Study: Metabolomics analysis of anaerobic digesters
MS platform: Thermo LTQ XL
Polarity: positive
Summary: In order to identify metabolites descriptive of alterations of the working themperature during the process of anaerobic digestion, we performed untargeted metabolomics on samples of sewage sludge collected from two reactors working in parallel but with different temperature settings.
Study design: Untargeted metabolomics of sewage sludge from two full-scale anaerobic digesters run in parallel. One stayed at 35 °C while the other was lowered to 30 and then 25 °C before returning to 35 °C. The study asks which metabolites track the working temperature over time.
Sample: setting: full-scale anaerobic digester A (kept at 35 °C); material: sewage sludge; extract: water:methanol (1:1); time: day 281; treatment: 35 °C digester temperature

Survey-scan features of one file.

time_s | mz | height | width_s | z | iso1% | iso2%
568 | 140.001 | 1.9e5 | 17 | - | - | -
568 | 158.996 | 7.3e4 | 52 | - | - | -
568 | 324.992 | 1.6e4 | 13 | - | - | -
569 | 223.074 | 1.9e4 | 17 | - | - | -
569 | 297.990 | 1.7e4 | 29 | - | - | -
569 | 687.935 | 1.0e4 | 19 | - | - | -
569 | 104.107 | 1.0e4 | 51 | - | - | -
570 | 326.066 | 4.7e4 | 21 | - | - | -
570 | 423.162 | 2.5e4 | 14 | - | - | -
571 | 325.072 | 4.5e4 | 17 | - | - | -
571 | 697.897 | 1.8e4 | 9 | - | - | -
571 | 150.094 | 8.2e3 | 4 | - | - | -
571 | 479.276 | 1.9e4 | 40 | - | - | -
571 | 310.092 | 1.4e4 | 21 | - | - | -
571 | 220.075 | 1.3e4 | 14 | - | - | -
571 | 96.921 | 1.2e4 | 37 | - | - | -
571 | 324.061 | 1.2e4 | 21 | - | - | -
571 | 200.026 | 1.0e4 | 19 | - | - | -
572 | 136.940 | 1.4e5 | 15 | - | - | -
572 | 219.133 | 6.2e4 | 13 | - | - | -
572 | 180.978 | 4.0e4 | 46 | - | - | -
572 | 112.896 | 1.8e4 | 12 | - | - | -
572 | 297.991 | 1.5e4 | 21 | - | - | -
572 | 286.127 | 1.3e4 | 12 | - | - | -
573 | 309.098 | 2.6e4 | 12 | - | - | -
573 | 288.117 | 2.0e4 | 9 | - | - | -
573 | 419.276 | 1.7e4 | 12 | - | - | -
573 | 222.151 | 1.3e4 | 29 | - | - | -
574 | 178.125 | 3.6e4 | 17 | - | - | -
574 | 201.026 | 2.9e4 | 55 | - | - | -
574 | 430.302 | 1.3e4 | 9 | - | - | -
574 | 146.093 | 1.1e4 | 15 | - | - | -
574 | 146.099 | 8.3e3 | 13 | - | - | -
575 | 364.284 | 4.6e4 | 12 | 1 | 27 | -
575 | 104.992 | 2.8e4 | 9 | - | - | -
575 | 138.938 | 2.0e4 | 13 | - | - | -
575 | 467.188 | 1.6e4 | 16 | - | - | -
575 | 316.985 | 1.5e4 | 35 | - | - | -
575 | 222.004 | 1.5e4 | 41 | - | - | -
575 | 290.170 | 1.3e4 | 41 | - | - | -
575 | 286.129 | 1.2e4 | 25 | - | - | -
576 | 709.947 | 9.9e3 | 13 | - | - | -
576 | 114.893 | 8.9e3 | 29 | - | - | -
577 | 60.044 | 3.5e5 | 11 | - | - | -
577 | 158.012 | 2.9e4 | 13 | - | - | -
577 | 345.170 | 1.4e4 | 31 | - | - | -
577 | 502.372 | 9.0e3 | 16 | - | - | -
578 | 74.096 | 1.7e5 | 38 | - | - | -
578 | 719.911 | 1.3e4 | 12 | - | - | -
578 | 286.101 | 1.2e4 | 8 | - | - | -
578 | 286.100 | 1.1e4 | 12 | - | - | -
578 | 306.263 | 9.2e3 | 17 | - | - | -
579 | 203.139 | 1.1e5 | 12 | - | - | -
579 | 219.017 | 6.9e4 | 53 | - | - | -
579 | 145.108 | 4.3e4 | 8 | - | - | -
579 | 274.176 | 1.9e4 | 20 | - | - | -
579 | 260.044 | 1.6e4 | 39 | - | - | -
580 | 60.044 | 3.2e5 | 3 | - | - | -
580 | 123.091 | 1.8e5 | 14 | - | - | -
580 | 326.067 | 3.7e4 | 22 | - | - | -
580 | 218.033 | 3.5e4 | 58 | - | - | -
580 | 268.103 | 3.5e4 | 16 | - | - | -
580 | 279.159 | 1.5e4 | 29 | - | - | -
580 | 523.301 | 1.5e4 | 13 | - | - | -
580 | 709.445 | 1.5e4 | 8 | - | - | -
580 | 207.159 | 1.1e4 | 72 | - | - | -
580 | 362.268 | 1.8e4 | 6 | - | - | -
580 | 114.091 | 1.7e4 | 40 | - | - | -
580 | 314.047 | 1.3e4 | 7 | - | - | -
580 | 449.215 | 1.1e4 | 22 | - | - | -
580 | 372.346 | 8.1e3 | 15 | - | - | -
581 | 305.047 | 1.0e5 | 19 | - | - | -
581 | 192.141 | 8.0e4 | 68 | - | - | -
581 | 325.073 | 5.2e4 | 8 | - | - | -
581 | 370.014 | 3.6e4 | 16 | - | - | -
581 | 289.113 | 1.9e4 | 38 | - | - | -
581 | 166.114 | 1.0e4 | 28 | - | - | -
582 | 332.058 | 3.4e5 | 15 | 1 | 7 | -
582 | 60.044 | 2.9e5 | 5 | - | - | -
582 | 130.158 | 1.0e5 | 47 | - | - | -
582 | 511.213 | 1.2e4 | 9 | - | - | -
582 | 324.062 | 1.2e4 | 5 | - | - | -
582 | 117.114 | 9.4e3 | 6 | - | - | -
583 | 349.084 | 3.3e4 | 18 | - | - | -
583 | 343.003 | 2.4e4 | 13 | - | - | -
583 | 105.042 | 1.6e4 | 13 | - | - | -
583 | 493.649 | 1.4e4 | 10 | - | - | -
583 | 307.043 | 1.3e4 | 18 | - | - | -
583 | 158.986 | 9.9e3 | 25 | - | - | -
583 | 753.471 | 9.4e3 | 11 | - | - | -
583 | 77.071 | 8.7e3 | 23 | - | - | -
584 | 322.073 | 5.2e4 | 21 | - | - | -
584 | 316.063 | 3.1e4 | 14 | - | - | -
585 | 299.036 | 1.1e4 | 9 | - | - | -
585 | 288.121 | 9.1e3 | 11 | - | - | -
585 | 709.445 | 7.9e3 | 9 | - | - | -
586 | 260.160 | 2.9e4 | 15 | - | - | -
586 | 463.302 | 1.2e4 | 18 | - | - | -
586 | 493.984 | 1.2e4 | 10 | - | - | -
586 | 98.975 | 9.5e3 | 12 | - | - | -
586 | 731.960 | 9.1e3 | 19 | - | - | -
586 | 555.240 | 8.7e3 | 11 | - | - | -
586 | 221.095 | 8.4e3 | 11 | - | - | -
587 | 140.001 | 1.4e5 | 16 | - | - | -
587 | 286.123 | 3.7e4 | 8 | - | - | -
587 | 288.117 | 2.5e4 | 12 | - | - | -
587 | 286.102 | 2.3e4 | 12 | - | - | -
587 | 286.254 | 8.4e3 | 38 | - | - | -
588 | 88.075 | 1.4e5 | 39 | - | - | -
588 | 136.940 | 1.2e5 | 7 | - | - | -
588 | 286.107 | 4.9e4 | 19 | - | - | -
588 | 224.070 | 4.5e4 | 13 | - | - | -
588 | 384.081 | 2.5e4 | 44 | - | - | -
588 | 508.659 | 1.3e4 | 10 | - | - | -
588 | 79.990 | 1.2e4 | 12 | - | - | -
588 | 205.118 | 1.2e4 | 13 | - | - | -
588 | 146.099 | 9.7e3 | 6 | - | - | -
588 | 262.025 | 8.9e3 | 8 | - | - | -
588 | 287.121 | 8.7e3 | 4 | - | - | -
588 | 64.016 | 7.8e3 | 7 | - | - | -
588 | 334.053 | 2.2e4 | 15 | - | - | -
588 | 72.080 | 2.1e4 | 21 | - | - | -
588 | 266.157 | 1.1e4 | 19 | - | - | -
588 | 158.984 | 8.7e3 | 15 | - | - | -
589 | 308.095 | 2.5e5 | 44 | - | - | -
589 | 101.071 | 5.5e4 | 19 | - | - | -
589 | 81.987 | 3.7e4 | 36 | - | - | -
589 | 305.087 | 1.5e4 | 8 | - | - | -
589 | 354.040 | 1.1e4 | 17 | - | - | -
589 | 731.459 | 1.0e4 | 13 | - | - | -
589 | 164.079 | 1.0e4 | 12 | - | - | -
590 | 178.125 | 3.9e4 | 18 | - | - | -
590 | 286.105 | 3.7e4 | 20 | - | - | -
590 | 324.077 | 9.6e3 | 5 | - | - | -
590 | 183.047 | 9.4e3 | 7 | - | - | -
590 | 256.939 | 9.3e3 | 13 | - | - | -
591 | 60.044 | 3.5e5 | 9 | - | - | -
591 | 189.123 | 5.0e4 | 13 | - | - | -
591 | 593.201 | 1.4e4 | 29 | - | - | -
591 | 304.186 | 1.0e4 | 19 | - | - | -
591 | 156.042 | 1.0e4 | 5 | - | - | -
592 | 268.096 | 4.7e4 | 10 | - | - | -
592 | 212.086 | 2.0e4 | 28 | - | - | -
592 | 246.144 | 1.5e4 | 12 | - | - | -
593 | 197.059 | 4.6e4 | 8 | - | - | -
593 | 609.176 | 1.9e4 | 9 | - | - | -
593 | 105.042 | 1.0e4 | 9 | - | - | -
594 | 165.109 | 2.7e5 | 21 | 1 | 7 | -
594 | 263.178 | 9.1e4 | 4 | - | - | -
594 | 281.189 | 6.8e4 | 4 | 1 | 12 | -
594 | 247.057 | 4.6e4 | 9 | - | - | -
594 | 274.274 | 1.5e4 | 5 | - | - | -
594 | 363.005 | 1.4e4 | 4 | - | - | -
594 | 553.207 | 1.0e4 | 13 | - | - | -
595 | 165.113 | 3.5e5 | 21 | - | - | -
595 | 449.216 | 7.7e4 | 4 | - | - | -
595 | 401.035 | 1.5e4 | 10 | - | - | -
596 | 60.044 | 3.3e5 | 15 | - | - | -
596 | 343.019 | 2.2e4 | 5 | - | - | -
596 | 327.045 | 1.3e4 | 6 | - | - | -
596 | 144.101 | 8.8e3 | 4 | - | - | -
597 | 303.048 | 2.9e4 | 13 | - | - | -
597 | 164.117 | 2.3e4 | 10 | - | - | -
597 | 286.129 | 1.5e4 | 19 | - | - | -
597 | 203.139 | 9.6e3 | 8 | - | - | -
597 | 305.056 | 2.1e4 | 6 | - | - | -
597 | 146.094 | 1.9e4 | 25 | - | - | -
597 | 222.112 | 1.6e4 | 9 | - | - | -
597 | 150.094 | 1.1e4 | 8 | - | - | -
597 | 502.372 | 9.1e3 | 13 | - | - | -
598 | 303.090 | 3.7e4 | 11 | - | - | -
598 | 391.284 | 1.2e4 | 50 | - | - | -
598 | 622.655 | 8.1e3 | 4 | - | - | -
599 | 303.050 | 4.4e4 | 15 | - | - | -
599 | 303.044 | 3.3e4 | 13 | - | - | -
599 | 303.144 | 3.2e4 | 11 | - | - | -
599 | 268.098 | 3.1e4 | 7 | - | - | -
599 | 268.082 | 1.2e4 | 11 | - | - | -
601 | 605.127 | 3.4e5 | 10 | 1 | 19 | 18
601 | 304.063 | 6.6e4 | 12 | - | - | -
601 | 630.668 | 2.7e4 | 5 | 1 | 62 | -
601 | 82.096 | 8.2e3 | 6 | - | - | -
602 | 324.085 | 1.3e4 | 12 | - | - | -
602 | 304.295 | 9.3e3 | 5 | - | - | -
603 | 303.059 | 1.2e5 | 11 | - | - | -
603 | 303.099 | 1.8e4 | 13 | - | - | -
603 | 451.066 | 1.8e4 | 5 | - | - | -
603 | 613.639 | 1.4e4 | 10 | - | - | -
604 | 321.090 | 4.5e4 | 11 | - | - | -
604 | 307.059 | 2.6e4 | 15 | - | - | -
604 | 289.112 | 1.5e4 | 20 | - | - | -
604 | 361.121 | 1.5e4 | 26 | - | - | -
604 | 320.068 | 1.1e4 | 7 | - | - | -
604 | 303.076 | 1.9e5 | 14 | 1 | 10 | -
604 | 303.060 | 1.7e5 | 12 | - | - | -
604 | 320.103 | 8.0e4 | 13 | - | - | -
604 | 303.052 | 6.3e4 | 19 | - | - | -
604 | 286.120 | 5.1e4 | 15 | - | - | -
604 | 303.087 | 4.1e4 | 12 | - | - | -
604 | 303.092 | 2.8e4 | 13 | - | - | -
604 | 320.078 | 2.2e4 | 14 | - | - | -
604 | 362.105 | 1.5e4 | 14 | - | - | -
604 | 320.122 | 1.2e4 | 5 | - | - | -
604 | 301.847 | 1.0e4 | 15 | - | - | -
605 | 303.074 | 1.5e5 | 16 | 1 | 13 | -
605 | 458.347 | 2.1e4 | 29 | - | - | -
605 | 66.149 | 1.2e4 | 86 | - | - | -
606 | 268.103 | 8.7e4 | 31 | - | - | -
606 | 320.085 | 6.3e4 | 13 | - | - | -
606 | 286.105 | 4.3e4 | 13 | - | - | -
606 | 502.373 | 1.2e4 | 15 | - | - | -
607 | 286.122 | 4.0e4 | 9 | - | - | -
607 | 370.295 | 2.1e4 | 22 | - | - | -
607 | 286.127 | 1.6e4 | 24 | - | - | -
607 | 303.107 | 1.4e4 | 6 | - | - | -
608 | 414.321 | 2.9e4 | 14 | - | - | -
608 | 303.045 | 1.9e4 | 12 | - | - | -
608 | 150.094 | 1.3e4 | 25 | - | - | -
608 | 269.100 | 1.1e4 | 26 | - | - | -
609 | 60.063 | 1.1e4 | 5 | - | - | -
610 | 305.058 | 2.1e4 | 5 | - | - | -
610 | 391.284 | 9.7e3 | 12 | - | - | -
611 | 279.158 | 1.4e4 | 22 | - | - | -
611 | 194.693 | 9.2e3 | 61 | - | - | -
612 | 268.097 | 4.7e4 | 25 | - | - | -
612 | 151.096 | 1.4e4 | 27 | - | - | -
612 | 246.144 | 1.3e4 | 13 | - | - | -
612 | 537.676 | 9.1e3 | 9 | - | - | -
612 | 168.123 | 8.7e3 | 5 | - | - | -
612 | 164.106 | 6.3e4 | 4 | - | - | -
612 | 277.052 | 4.4e4 | 15 | - | - | -
612 | 289.113 | 2.2e4 | 11 | - | - | -
612 | 229.154 | 2.0e4 | 10 | - | - | -
612 | 479.275 | 8.5e3 | 6 | - | - | -
613 | 643.084 | 2.6e4 | 19 | - | - | -
613 | 342.027 | 2.4e4 | 25 | - | - | -
614 | 325.071 | 2.7e4 | 11 | - | - | -
614 | 326.066 | 2.2e4 | 5 | - | - | -
614 | 343.022 | 1.8e4 | 15 | - | - | -
614 | 269.106 | 1.2e4 | 16 | - | - | -
615 | 164.104 | 3.8e4 | 13 | - | - | -
615 | 286.096 | 1.3e4 | 6 | - | - | -
615 | 131.162 | 1.1e4 | 17 | - | - | -
616 | 165.109 | 2.5e5 | 11 | 1 | 6 | -
616 | 288.110 | 2.5e5 | 63 | - | - | -
616 | 303.060 | 8.0e4 | 6 | - | - | -
616 | 570.162 | 5.0e4 | 17 | - | - | -
616 | 303.047 | 1.7e4 | 7 | - | - | -
616 | 301.052 | 9.9e3 | 11 | - | - | -
617 | 382.041 | 1.8e4 | 35 | - | - | -
617 | 401.035 | 1.4e4 | 19 | - | - | -
617 | 332.058 | 9.1e3 | 12 | - | - | -
618 | 79.989 | 4.0e5 | 10 | - | - | -
618 | 286.122 | 3.8e4 | 18 | - | - | -
618 | 571.219 | 1.8e4 | 11 | - | - | -
618 | 146.094 | 1.1e4 | 9 | - | - | -
619 | 341.023 | 3.4e5 | 23 | - | - | -
619 | 326.067 | 3.3e4 | 7 | - | - | -
619 | 198.185 | 2.4e4 | 17 | - | - | -
619 | 552.352 | 1.7e4 | 12 | - | - | -
619 | 571.168 | 1.2e4 | 17 | - | - | -
619 | 199.180 | 1.0e4 | 11 | - | - | -
619 | 306.263 | 9.7e3 | 42 | - | - | -
619 | 166.106 | 1.9e5 | 20 | - | - | -
619 | 449.216 | 1.2e5 | 11 | - | - | -
619 | 164.107 | 1.2e5 | 9 | - | - | -
619 | 286.107 | 7.4e4 | 18 | - | - | -
619 | 101.071 | 4.1e4 | 14 | - | - | -
619 | 330.151 | 3.0e4 | 10 | - | - | -
619 | 59.061 | 2.5e4 | 20 | - | - | -
619 | 164.171 | 1.9e4 | 21 | - | - | -
619 | 201.026 | 1.8e4 | 14 | - | - | -
619 | 60.063 | 1.5e4 | 19 | - | - | -
619 | 274.274 | 1.3e4 | 19 | - | - | -
619 | 402.180 | 8.4e3 | 8 | - | - | -
620 | 263.178 | 6.1e4 | 10 | - | - | -
620 | 164.116 | 4.1e4 | 13 | - | - | -
620 | 164.102 | 2.9e4 | 14 | - | - | -
620 | 268.081 | 1.3e4 | 13 | - | - | -
620 | 331.171 | 1.3e4 | 10 | - | - | -
621 | 165.107 | 2.0e4 | 18 | - | - | -
621 | 451.213 | 1.3e4 | 12 | - | - | -
621 | 260.044 | 9.0e3 | 12 | - | - | -
622 | 401.177 | 3.5e4 | 9 | - | - | -
622 | 344.174 | 1.4e4 | 4 | - | - | -
622 | 378.979 | 1.3e4 | 12 | - | - | -
622 | 167.110 | 1.0e4 | 8 | - | - | -
623 | 64.015 | 3.8e5 | 8 | - | - | -
623 | 116.070 | 2.1e5 | 8 | - | - | -
623 | 123.091 | 1.6e5 | 16 | - | - | -
623 | 192.141 | 7.5e4 | 15 | - | - | -
623 | 101.071 | 4.8e4 | 6 | - | - | -
623 | 242.284 | 4.2e4 | 19 | - | - | -
623 | 303.061 | 3.6e4 | 10 | - | - | -
623 | 281.189 | 3.6e4 | 11 | - | - | -
623 | 246.206 | 3.2e4 | 19 | - | - | -
623 | 81.987 | 2.3e4 | 7 | - | - | -
623 | 364.091 | 2.2e4 | 30 | - | - | -
623 | 226.122 | 2.0e4 | 12 | - | - | -
623 | 286.128 | 2.0e4 | 16 | - | - | -
623 | 194.117 | 9.9e3 | 11 | - | - | -
623 | 77.071 | 9.1e3 | 6 | - | - | -
624 | 165.109 | 3.6e5 | 10 | - | - | -
624 | 176.139 | 1.8e5 | 10 | - | - | -
624 | 140.001 | 7.8e4 | 16 | - | - | -
624 | 181.028 | 6.4e4 | 16 | - | - | -
624 | 136.940 | 4.1e4 | 12 | - | - | -
624 | 178.125 | 3.9e4 | 12 | - | - | -
624 | 158.996 | 3.3e4 | 11 | - | - | -
624 | 286.099 | 2.1e4 | 27 | - | - | -
624 | 199.039 | 1.9e4 | 19 | - | - | -
624 | 158.012 | 1.9e4 | 12 | - | - | -
624 | 204.141 | 1.9e4 | 15 | - | - | -
624 | 384.082 | 9.5e3 | 5 | - | - | -
624 | 104.107 | 9.3e3 | 18 | - | - | -
625 | 60.044 | 3.6e5 | 19 | - | - | -
625 | 218.033 | 2.1e4 | 16 | - | - | -
625 | 450.220 | 1.8e4 | 6 | - | - | -
625 | 286.095 | 1.8e4 | 4 | - | - | -
626 | 88.075 | 1.5e5 | 38 | - | - | -
626 | 219.017 | 3.6e4 | 16 | - | - | -
626 | 609.175 | 3.1e4 | 12 | 1 | 35 | -
626 | 242.087 | 2.2e4 | 12 | - | - | -
626 | 146.099 | 1.8e4 | 6 | - | - | -
626 | 207.159 | 1.1e4 | 12 | - | - | -
626 | 572.159 | 8.3e3 | 7 | - | - | -
627 | 104.992 | 2.2e5 | 3 | - | - | -
627 | 170.128 | 2.8e4 | 19 | - | - | -
627 | 146.093 | 2.4e4 | 24 | - | - | -
627 | 196.952 | 2.4e4 | 7 | - | - | -
627 | 81.987 | 2.0e4 | 11 | - | - | -
627 | 297.159 | 1.4e4 | 4 | - | - | -
627 | 268.086 | 1.4e4 | 12 | - | - | -
627 | 567.027 | 1.3e4 | 8 | - | - | -
627 | 120.966 | 2.7e5 | 3 | - | - | -
627 | 363.005 | 5.3e4 | 5 | - | - | -
627 | 286.108 | 4.3e4 | 10 | - | - | -
627 | 212.086 | 2.5e4 | 17 | - | - | -
627 | 266.156 | 1.3e4 | 17 | - | - | -
627 | 458.635 | 1.3e4 | 4 | - | - | -
628 | 60.044 | 3.1e5 | 8 | - | - | -
628 | 450.649 | 3.3e4 | 4 | - | - | -
628 | 463.302 | 2.0e4 | 7 | - | - | -
628 | 96.921 | 1.2e4 | 8 | - | - | -
628 | 222.151 | 1.1e4 | 6 | - | - | -
629 | 593.201 | 2.0e5 | 4 | 1 | 24 | 15
629 | 277.061 | 1.0e5 | 5 | - | - | -
629 | 262.981 | 9.5e4 | 7 | - | - | -
629 | 180.978 | 7.9e4 | 9 | - | - | -
629 | 240.999 | 3.3e4 | 18 | - | - | -
629 | 419.276 | 3.1e4 | 5 | - | - | -
629 | 375.250 | 1.9e4 | 8 | - | - | -
629 | 546.193 | 1.8e4 | 8 | - | - | -
629 | 507.329 | 1.4e4 | 10 | - | - | -
630 | 140.068 | 1.7e5 | 7 | - | - | -
630 | 347.031 | 1.6e5 | 9 | 1 | 9 | -
630 | 222.005 | 2.5e4 | 15 | - | - | -
630 | 156.041 | 1.6e4 | 4 | - | - | -
630 | 164.948 | 1.2e4 | 5 | - | - | -
631 | 82.944 | 1.7e4 | 7 | - | - | -
632 | 369.014 | 6.3e4 | 14 | - | - | -
632 | 381.047 | 2.5e4 | 9 | - | - | -
632 | 122.964 | 2.4e4 | 7 | - | - | -
633 | 299.044 | 6.1e4 | 10 | - | - | -
633 | 477.204 | 2.8e4 | 7 | - | - | -
633 | 240.104 | 2.4e4 | 10 | - | - | -
633 | 391.103 | 2.3e4 | 16 | - | - | -
633 | 349.026 | 1.5e4 | 6 | - | - | -
634 | 80.948 | 9.3e4 | 14 | - | - | -
634 | 261.080 | 2.2e4 | 6 | - | - | -
635 | 239.100 | 5.1e4 | 8 | - | - | -
635 | 543.149 | 3.5e4 | 8 | - | - | -
635 | 239.098 | 2.2e4 | 10 | - | - | -
635 | 239.095 | 2.1e4 | 7 | - | - | -
635 | 262.084 | 1.5e4 | 7 | - | - | -
635 | 186.990 | 1.3e5 | 9 | - | - | -
635 | 186.985 | 4.7e4 | 18 | - | - | -
635 | 499.187 | 4.6e4 | 8 | - | - | -
635 | 134.018 | 3.3e4 | 10 | - | - | -
635 | 451.016 | 2.6e4 | 23 | - | - | -
635 | 612.086 | 2.2e4 | 10 | - | - | -
635 | 331.077 | 2.2e4 | 6 | - | - | -
636 | 447.076 | 2.8e5 | 11 | 1 | 11 | -
636 | 529.078 | 1.4e5 | 12 | 1 | 17 | -
636 | 239.112 | 4.5e4 | 11 | - | - | -
636 | 521.167 | 4.3e4 | 5 | - | - | -
636 | 268.097 | 3.4e4 | 7 | - | - | -
636 | 625.153 | 3.0e4 | 7 | - | - | -
636 | 590.158 | 2.8e4 | 10 | - | - | -
636 | 187.011 | 2.7e4 | 6 | - | - | -
636 | 90.976 | 1.9e4 | 16 | - | - | -
636 | 216.022 | 1.5e4 | 6 | - | - | -
637 | 693.086 | 4.1e4 | 13 | - | - | -
638 | 611.081 | 7.6e4 | 15 | - | - | -
638 | 268.979 | 5.1e4 | 3 | - | - | -
638 | 186.981 | 4.1e4 | 19 | - | - | -
638 | 521.170 | 2.4e4 | 9 | - | - | -
639 | 408.960 | 3.7e4 | 9 | - | - | -
639 | 186.969 | 1.8e4 | 6 | - | - | -
640 | 186.983 | 4.6e4 | 19 | - | - | -
